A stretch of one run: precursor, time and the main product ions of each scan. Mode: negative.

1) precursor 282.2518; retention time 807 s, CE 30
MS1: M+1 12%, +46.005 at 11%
[52.672,6]; [67.714,7]; [76.158,7]; [119.134,7]; [282.252,100]

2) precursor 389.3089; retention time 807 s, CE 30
[59.014,100]; [87.009,9]; [143.070,7]

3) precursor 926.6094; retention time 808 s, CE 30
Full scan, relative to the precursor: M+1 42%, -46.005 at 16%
[103.788,6]; [141.017,100]; [179.744,6]; [202.022,6]; [207.084,6]; [249.619,6]

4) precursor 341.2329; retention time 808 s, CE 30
[59.014,100]; [87.009,54]; [113.060,45]; [153.008,44]; [164.017,41]; [279.236,43]; [324.954,43]; [341.230,69]

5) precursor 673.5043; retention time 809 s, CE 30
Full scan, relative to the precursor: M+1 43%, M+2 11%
[80.041,84]; [402.744,94]; [601.129,91]; [635.157,100]

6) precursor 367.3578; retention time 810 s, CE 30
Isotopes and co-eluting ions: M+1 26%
[323.258,1]; [367.358,100]

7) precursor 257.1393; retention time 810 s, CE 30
[57.035,36]; [87.009,70]; [153.093,47]; [155.072,42]; [184.921,32]; [197.083,55]; [257.141,100]

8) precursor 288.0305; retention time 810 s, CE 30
[59.014,100]; [82.990,2]; [185.962,6]; [203.973,12]; [227.973,15]

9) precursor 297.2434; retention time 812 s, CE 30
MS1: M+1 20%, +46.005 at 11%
[78.108,4]; [297.243,100]

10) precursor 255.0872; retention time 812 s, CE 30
[81.950,100]

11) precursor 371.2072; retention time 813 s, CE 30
[51.867,37]; [59.014,100]; [62.368,42]; [85.268,32]; [93.170,37]; [173.643,37]; [371.210,64]

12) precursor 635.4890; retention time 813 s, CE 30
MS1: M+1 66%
[277.658,90]; [396.153,100]

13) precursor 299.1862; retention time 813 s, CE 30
[59.014,100]; [69.995,64]; [73.030,79]; [87.008,91]; [91.943,83]; [217.007,61]

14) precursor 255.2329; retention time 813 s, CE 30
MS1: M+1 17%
[72.948,1]; [255.232,100]

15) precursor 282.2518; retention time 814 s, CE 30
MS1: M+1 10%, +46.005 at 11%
[92.679,7]; [142.390,7]; [198.457,9]; [239.163,7]; [282.251,100]

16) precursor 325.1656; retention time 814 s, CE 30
[258.800,85]; [325.166,100]

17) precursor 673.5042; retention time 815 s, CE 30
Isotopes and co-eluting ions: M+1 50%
[72.556,26]; [79.975,22]; [176.631,25]; [225.187,100]; [401.853,24]

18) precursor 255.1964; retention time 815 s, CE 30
[87.009,6]; [255.197,100]

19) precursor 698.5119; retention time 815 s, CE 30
[251.201,100]; [252.205,60]; [587.665,18]; [633.160,17]

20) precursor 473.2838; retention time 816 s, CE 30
[58.403,6]; [59.014,26]; [75.060,5]; [143.573,6]; [282.582,6]; [473.282,100]

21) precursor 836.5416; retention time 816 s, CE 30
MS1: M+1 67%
[152.995,7]; [267.234,13]; [269.249,38]; [305.248,100]; [306.252,7]; [307.267,6]; [311.296,11]; [318.908,6]; [465.306,5]; [754.536,24]

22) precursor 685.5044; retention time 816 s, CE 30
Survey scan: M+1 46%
[99.759,83]; [124.718,95]; [185.345,78]; [298.883,100]

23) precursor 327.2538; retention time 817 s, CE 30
[59.014,34]; [171.998,23]; [242.773,19]; [327.256,100]

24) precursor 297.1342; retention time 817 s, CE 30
[168.895,100]

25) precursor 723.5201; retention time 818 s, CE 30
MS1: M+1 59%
[110.893,95]; [124.027,95]; [161.880,100]; [258.121,100]; [297.691,98]; [322.076,97]

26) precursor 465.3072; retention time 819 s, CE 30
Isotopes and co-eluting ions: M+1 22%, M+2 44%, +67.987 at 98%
[59.014,100]; [80.983,31]; [139.951,40]; [348.294,38]

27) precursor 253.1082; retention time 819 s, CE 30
[102.859,20]; [116.691,19]; [209.155,100]

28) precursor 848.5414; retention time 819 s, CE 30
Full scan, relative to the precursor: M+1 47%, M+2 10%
[166.926,6]; [269.144,5]; [281.249,8]; [282.254,7]; [283.265,37]; [303.233,100]; [304.241,6]; [480.310,7]; [485.143,7]; [766.537,27]

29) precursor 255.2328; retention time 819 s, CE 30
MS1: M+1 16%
[87.009,1]; [255.232,100]

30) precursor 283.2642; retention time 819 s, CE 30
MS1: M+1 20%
[283.118,1]; [283.158,1]; [283.195,2]; [283.264,100]

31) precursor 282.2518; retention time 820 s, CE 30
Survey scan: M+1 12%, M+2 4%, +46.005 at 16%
[51.236,8]; [73.234,8]; [112.526,9]; [121.024,7]; [159.086,7]; [282.252,100]

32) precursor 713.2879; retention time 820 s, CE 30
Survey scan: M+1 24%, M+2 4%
[266.225,55]; [267.234,100]; [277.218,78]; [285.200,50]; [379.087,58]

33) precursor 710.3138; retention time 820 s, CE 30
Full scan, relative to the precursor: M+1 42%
[88.197,97]; [135.681,100]; [214.327,88]; [393.355,86]

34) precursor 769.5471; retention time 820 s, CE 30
[168.044,2]; [267.234,5]; [281.249,100]; [295.264,7]; [303.232,2]; [304.238,5]; [305.240,4]; [506.329,2]

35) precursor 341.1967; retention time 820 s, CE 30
[57.440,80]; [59.266,81]; [82.644,79]; [84.814,88]; [116.680,76]; [277.880,89]; [341.193,100]

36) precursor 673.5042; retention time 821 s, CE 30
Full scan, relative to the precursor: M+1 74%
[73.693,81]; [107.577,81]; [115.723,81]; [258.228,89]; [398.143,100]; [409.722,80]

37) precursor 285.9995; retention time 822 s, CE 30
[50.025,28]; [59.014,100]; [118.006,25]

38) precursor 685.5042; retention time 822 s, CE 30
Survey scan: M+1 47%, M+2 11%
[81.973,91]; [102.181,97]; [151.367,96]; [240.823,96]; [457.853,100]

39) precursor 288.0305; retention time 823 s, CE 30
[59.014,100]; [185.964,6]; [203.973,11]; [227.973,14]; [228.980,4]; [229.986,3]

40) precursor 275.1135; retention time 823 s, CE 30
[59.014,100]; [143.071,49]; [275.116,57]

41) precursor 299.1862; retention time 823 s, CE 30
[59.014,73]; [86.048,33]; [87.009,39]; [299.189,100]

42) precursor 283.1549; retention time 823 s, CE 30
[282.252,1]; [283.119,1]; [283.157,1]; [283.193,2]; [283.264,100]

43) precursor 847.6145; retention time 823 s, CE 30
[267.234,58]; [268.236,64]; [269.241,44]; [281.251,75]; [282.252,97]; [283.259,87]; [295.262,81]; [296.269,88]; [303.234,100]; [411.300,42]

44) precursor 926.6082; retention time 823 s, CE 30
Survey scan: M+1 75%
[99.975,11]; [141.017,100]; [186.138,10]; [247.217,11]; [431.451,9]

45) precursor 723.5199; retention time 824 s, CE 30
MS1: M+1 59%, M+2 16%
[78.581,62]; [85.226,65]; [104.820,78]; [108.550,76]; [272.592,86]; [279.232,100]; [387.949,73]

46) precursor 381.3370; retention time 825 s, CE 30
[64.607,14]; [67.414,17]; [172.193,16]; [175.476,14]; [327.422,14]; [381.334,100]

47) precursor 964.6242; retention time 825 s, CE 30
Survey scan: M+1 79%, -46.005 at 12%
[141.017,100]; [268.098,6]

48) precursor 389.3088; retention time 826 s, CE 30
[59.014,100]; [110.333,5]; [373.336,5]

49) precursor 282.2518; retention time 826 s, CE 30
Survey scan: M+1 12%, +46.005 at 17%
[59.721,8]; [67.225,7]; [69.133,6]; [69.198,6]; [85.227,6]; [130.493,7]; [160.837,6]; [205.444,7]; [282.252,100]

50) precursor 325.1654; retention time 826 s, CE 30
[218.182,76]; [325.164,100]

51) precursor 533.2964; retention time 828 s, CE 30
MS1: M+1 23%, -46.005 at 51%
[57.034,77]; [59.014,97]; [97.066,100]; [99.001,64]; [111.885,66]; [128.903,79]; [273.036,74]; [307.141,75]; [308.149,68]; [405.006,93]

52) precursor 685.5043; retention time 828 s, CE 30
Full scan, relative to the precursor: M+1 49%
[74.078,87]; [87.008,91]; [97.066,100]; [99.045,95]; [100.934,99]; [113.061,76]; [259.242,80]; [685.511,96]

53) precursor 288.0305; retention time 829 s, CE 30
[59.014,100]; [69.030,2]; [125.052,2]; [185.962,5]; [200.164,2]; [203.973,14]; [226.753,2]; [227.974,14]

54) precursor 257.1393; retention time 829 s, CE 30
[87.009,67]; [153.091,69]; [173.797,37]; [191.149,40]; [255.295,42]; [257.141,100]

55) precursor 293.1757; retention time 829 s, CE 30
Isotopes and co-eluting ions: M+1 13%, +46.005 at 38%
[57.680,35]; [66.947,29]; [87.645,34]; [193.161,100]; [293.178,75]

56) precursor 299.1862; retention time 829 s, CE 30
[59.014,81]; [87.009,57]; [125.973,39]; [135.879,38]; [299.189,100]

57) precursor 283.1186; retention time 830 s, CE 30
[282.253,3]; [283.155,1]; [283.196,2]; [283.264,100]

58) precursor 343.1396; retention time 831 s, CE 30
[53.061,48]; [57.034,51]; [59.014,100]; [84.890,40]; [87.009,50]; [239.227,42]; [313.133,50]; [343.136,58]

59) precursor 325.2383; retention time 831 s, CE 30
[53.328,31]; [54.271,32]; [89.390,33]; [156.556,32]; [220.381,41]; [325.238,100]

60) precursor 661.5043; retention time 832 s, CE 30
[75.394,20]; [133.911,18]; [213.185,100]

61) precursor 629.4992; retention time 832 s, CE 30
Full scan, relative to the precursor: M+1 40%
[80.440,93]; [99.563,100]; [104.249,83]; [111.188,79]; [165.556,98]; [196.192,82]; [198.660,93]; [209.247,78]

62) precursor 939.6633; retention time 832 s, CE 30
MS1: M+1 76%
[104.408,6]; [133.913,3]; [150.362,2]; [725.542,3]; [939.665,100]

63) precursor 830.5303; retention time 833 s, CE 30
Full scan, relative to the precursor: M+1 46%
[257.229,15]; [267.234,7]; [279.234,16]; [281.250,9]; [301.217,100]; [460.982,6]; [464.317,25]; [544.474,6]; [595.645,6]; [748.527,23]

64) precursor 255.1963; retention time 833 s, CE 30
[87.009,7]; [255.197,100]

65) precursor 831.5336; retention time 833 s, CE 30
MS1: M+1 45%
[168.043,5]; [241.218,6]; [269.249,100]; [281.249,80]; [301.217,10]; [302.221,9]; [309.281,11]; [494.325,4]; [506.324,4]; [758.567,31]

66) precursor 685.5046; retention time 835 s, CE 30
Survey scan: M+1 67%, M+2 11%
[97.425,91]; [107.491,93]; [229.747,100]; [349.558,92]

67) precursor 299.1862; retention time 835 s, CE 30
[59.014,84]; [70.984,41]; [87.009,61]; [148.183,34]; [166.074,36]; [205.016,35]; [288.749,31]; [299.189,100]

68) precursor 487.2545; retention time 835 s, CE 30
[59.014,100]; [87.009,83]; [145.960,59]; [153.119,50]; [424.897,65]

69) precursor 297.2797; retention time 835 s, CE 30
[57.493,30]; [297.281,100]

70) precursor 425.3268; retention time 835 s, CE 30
[54.787,48]; [58.336,51]; [59.014,63]; [88.379,52]; [321.652,65]; [425.331,100]

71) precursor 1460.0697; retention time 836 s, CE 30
[196.038,4]; [255.234,7]; [267.233,25]; [269.247,11]; [281.249,100]; [282.254,6]; [478.296,4]; [716.524,17]; [742.537,18]; [743.546,3]

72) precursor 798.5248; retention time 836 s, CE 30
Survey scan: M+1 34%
[255.233,12]; [267.233,33]; [269.249,16]; [279.232,25]; [281.248,100]; [282.253,7]; [295.265,36]; [307.265,10]; [534.322,7]; [716.525,12]

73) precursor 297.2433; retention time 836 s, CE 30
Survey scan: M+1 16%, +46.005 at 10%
[297.204,6]; [297.244,100]; [297.281,15]

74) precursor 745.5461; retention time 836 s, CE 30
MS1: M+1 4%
[140.012,5]; [196.037,3]; [267.233,20]; [268.236,9]; [281.248,64]; [282.252,100]; [283.255,68]; [284.258,17]; [481.303,3]; [745.555,22]

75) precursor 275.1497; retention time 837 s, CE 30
[59.014,100]; [74.993,44]; [102.120,46]; [275.152,81]

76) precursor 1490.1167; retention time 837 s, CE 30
[255.233,13]; [267.233,70]; [268.234,5]; [269.249,30]; [281.249,100]; [282.253,13]; [716.521,40]; [717.533,5]; [742.542,12]; [1213.732,4]

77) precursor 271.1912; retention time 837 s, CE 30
[87.009,67]; [271.192,100]

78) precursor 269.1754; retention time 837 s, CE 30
[191.071,53]; [269.177,100]

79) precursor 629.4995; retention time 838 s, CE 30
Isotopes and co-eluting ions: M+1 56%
[66.900,74]; [225.122,82]; [345.788,86]; [370.232,100]; [384.076,77]

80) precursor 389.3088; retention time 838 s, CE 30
[52.096,7]; [59.014,100]; [66.134,7]; [109.278,6]; [114.635,6]; [136.877,6]; [204.297,6]; [215.378,6]

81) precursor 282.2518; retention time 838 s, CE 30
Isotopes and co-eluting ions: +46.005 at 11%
[54.669,7]; [60.160,7]; [76.233,8]; [111.995,7]; [173.619,6]; [282.252,100]

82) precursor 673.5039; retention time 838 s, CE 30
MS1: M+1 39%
[72.413,80]; [83.491,86]; [118.140,82]; [123.276,81]; [506.357,100]; [649.011,89]

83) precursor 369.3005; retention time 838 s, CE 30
[59.014,29]; [109.927,21]; [141.949,22]; [369.304,100]

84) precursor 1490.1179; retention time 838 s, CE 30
[255.235,6]; [267.233,100]; [268.237,18]; [269.249,39]; [270.254,6]; [281.249,76]; [282.254,24]; [716.528,33]; [717.526,30]; [742.542,7]

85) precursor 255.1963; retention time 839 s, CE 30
[255.089,1]; [255.163,1]; [255.197,11]; [255.232,100]; [255.259,1]; [255.268,1]

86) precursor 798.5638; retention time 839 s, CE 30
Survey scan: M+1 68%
[255.235,5]; [267.233,48]; [269.249,16]; [281.249,100]; [282.253,6]; [293.250,5]; [295.264,28]; [307.265,12]; [716.522,12]; [798.565,31]

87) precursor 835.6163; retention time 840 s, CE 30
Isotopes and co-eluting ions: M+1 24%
[269.249,71]; [270.254,51]; [271.255,27]; [281.249,80]; [282.252,100]; [283.255,60]; [311.296,13]; [395.060,14]; [761.591,62]

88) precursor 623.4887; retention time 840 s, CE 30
[110.658,94]; [112.430,88]; [164.761,100]; [197.651,94]

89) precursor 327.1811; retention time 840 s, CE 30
[59.014,100]; [117.938,47]; [168.889,55]

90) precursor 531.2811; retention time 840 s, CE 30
[56.652,40]; [57.149,37]; [59.014,100]; [60.574,37]; [80.672,39]; [472.481,41]; [478.484,42]

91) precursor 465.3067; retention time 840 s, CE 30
[59.014,100]; [106.999,30]; [114.010,37]; [217.080,38]; [405.285,34]; [460.842,30]

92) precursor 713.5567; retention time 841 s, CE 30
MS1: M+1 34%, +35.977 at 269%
[80.660,100]; [85.619,81]; [114.581,80]; [161.407,87]; [208.539,82]; [268.237,92]; [505.592,88]

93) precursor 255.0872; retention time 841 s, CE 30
[170.068,100]

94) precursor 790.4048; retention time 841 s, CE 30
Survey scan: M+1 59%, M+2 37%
[132.014,100]; [173.547,90]; [343.313,95]; [601.622,100]

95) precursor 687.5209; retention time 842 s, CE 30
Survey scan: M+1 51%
[112.195,88]; [139.904,95]; [183.395,100]; [193.677,82]

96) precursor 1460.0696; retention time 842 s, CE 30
[253.220,10]; [255.233,9]; [267.232,32]; [269.249,8]; [281.248,100]; [281.284,6]; [478.296,4]; [716.522,18]; [742.544,23]; [755.378,4]

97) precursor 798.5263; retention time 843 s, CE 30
[253.218,12]; [255.233,18]; [267.233,35]; [269.250,14]; [281.249,100]; [282.252,9]; [293.249,35]; [295.264,15]; [307.265,10]; [716.531,13]

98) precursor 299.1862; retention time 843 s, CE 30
[57.035,41]; [59.014,73]; [70.980,28]; [76.027,30]; [113.061,40]; [229.164,31]; [237.191,26]; [238.277,30]; [281.215,36]; [299.189,100]

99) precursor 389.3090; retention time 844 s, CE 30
[54.112,5]; [59.014,100]; [62.234,7]; [64.223,5]; [66.563,6]; [99.761,5]; [100.124,5]; [110.623,5]; [180.897,6]; [218.713,5]

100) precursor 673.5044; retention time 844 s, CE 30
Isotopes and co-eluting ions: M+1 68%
[72.435,79]; [139.277,81]; [187.142,100]; [290.435,80]; [362.368,75]; [414.371,94]

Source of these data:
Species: Caenorhabditis elegans
Instrument: Thermo Orbitrap ID-X Tribrid
Sample: genotype: wild type; method: negative mode lipidomics, C18; time: day 1 adult; medium: NGM plates with OP50, 51 mM NaCl; material: whole worms (day 1 adults); sample source: C.Elegans tissue
Study: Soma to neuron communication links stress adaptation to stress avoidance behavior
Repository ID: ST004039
